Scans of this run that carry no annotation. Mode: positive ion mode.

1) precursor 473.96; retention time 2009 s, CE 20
++++ (over 50%): [464.97, 473.96]

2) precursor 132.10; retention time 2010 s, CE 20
++++ (over 50%): [86.10]

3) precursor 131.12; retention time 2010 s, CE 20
++++ (over 50%): [86.10]
+++ (15 to 50%): [89.07, 131.12]

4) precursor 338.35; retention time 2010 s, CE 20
++++ (over 50%): [90.06, 338.35]

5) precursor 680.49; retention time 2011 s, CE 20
++++ (over 50%): [663.46]
+++ (15 to 50%): [607.40, 664.46]
++ (4 to 15%): [608.40, 665.47]

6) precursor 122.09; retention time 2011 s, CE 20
++++ (over 50%): [122.10]
+++ (15 to 50%): [84.05]

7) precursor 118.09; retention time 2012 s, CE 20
++++ (over 50%): [72.08]
++ (4 to 15%): [70.07]

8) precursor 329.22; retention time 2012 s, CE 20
++++ (over 50%): [91.06]
+++ (15 to 50%): [149.03]

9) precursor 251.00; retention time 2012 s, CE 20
++++ (over 50%): [196.97, 223.98, 241.99, 250.99]

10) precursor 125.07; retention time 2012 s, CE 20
++++ (over 50%): [84.05, 125.08]

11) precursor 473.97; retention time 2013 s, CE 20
++++ (over 50%): [464.97, 473.96]

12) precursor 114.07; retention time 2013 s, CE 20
++++ (over 50%): [70.07, 114.07]

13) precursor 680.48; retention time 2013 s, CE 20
++++ (over 50%): [663.46]
+++ (15 to 50%): [607.40, 664.47]
++ (4 to 15%): [608.40, 665.47]

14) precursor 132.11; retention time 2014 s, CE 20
++++ (over 50%): [86.10]

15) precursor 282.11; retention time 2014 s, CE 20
++++ (over 50%): [73.03, 282.11]

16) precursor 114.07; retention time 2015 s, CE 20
++++ (over 50%): [70.07, 114.07]

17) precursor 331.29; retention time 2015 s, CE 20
++++ (over 50%): [91.06]
+++ (15 to 50%): [149.03]

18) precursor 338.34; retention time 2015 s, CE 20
++++ (over 50%): [90.06, 338.35]

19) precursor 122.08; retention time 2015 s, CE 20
++++ (over 50%): [122.10]

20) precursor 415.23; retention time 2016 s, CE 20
++++ (over 50%): [119.09]

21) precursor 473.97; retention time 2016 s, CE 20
++++ (over 50%): [464.96, 473.97]

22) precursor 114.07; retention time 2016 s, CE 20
++++ (over 50%): [70.07, 114.07]

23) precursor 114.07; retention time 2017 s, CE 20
++++ (over 50%): [70.07, 114.07]

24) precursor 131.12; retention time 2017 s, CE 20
++++ (over 50%): [86.10]

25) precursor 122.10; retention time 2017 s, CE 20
++++ (over 50%): [122.10]

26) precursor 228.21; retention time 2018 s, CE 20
++++ (over 50%): [67.06, 81.07, 83.09, 95.09]

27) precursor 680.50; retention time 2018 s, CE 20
++++ (over 50%): [663.46, 664.47]
+++ (15 to 50%): [607.40, 665.47]
++ (4 to 15%): [608.40]

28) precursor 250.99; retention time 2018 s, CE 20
++++ (over 50%): [196.97, 223.98, 241.99]
+++ (15 to 50%): [250.99]

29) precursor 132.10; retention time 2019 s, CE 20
++++ (over 50%): [86.10]

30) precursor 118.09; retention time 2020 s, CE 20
++++ (over 50%): [72.08]
+++ (15 to 50%): [70.07]

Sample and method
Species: Homo sapiens
Acquired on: Bruker Impact II QqTOF
Sample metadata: method: HILIC; SeQuant ZIC-pHILIC Column; Bruker Impact II QqTOF; clinical group: compensated NAFLD-related cirrhosis; material: serum; chromatography: HILIC; SeQuant ZIC-pHILIC Column
Project: Cirrhosis-related metabolomics study
Accession: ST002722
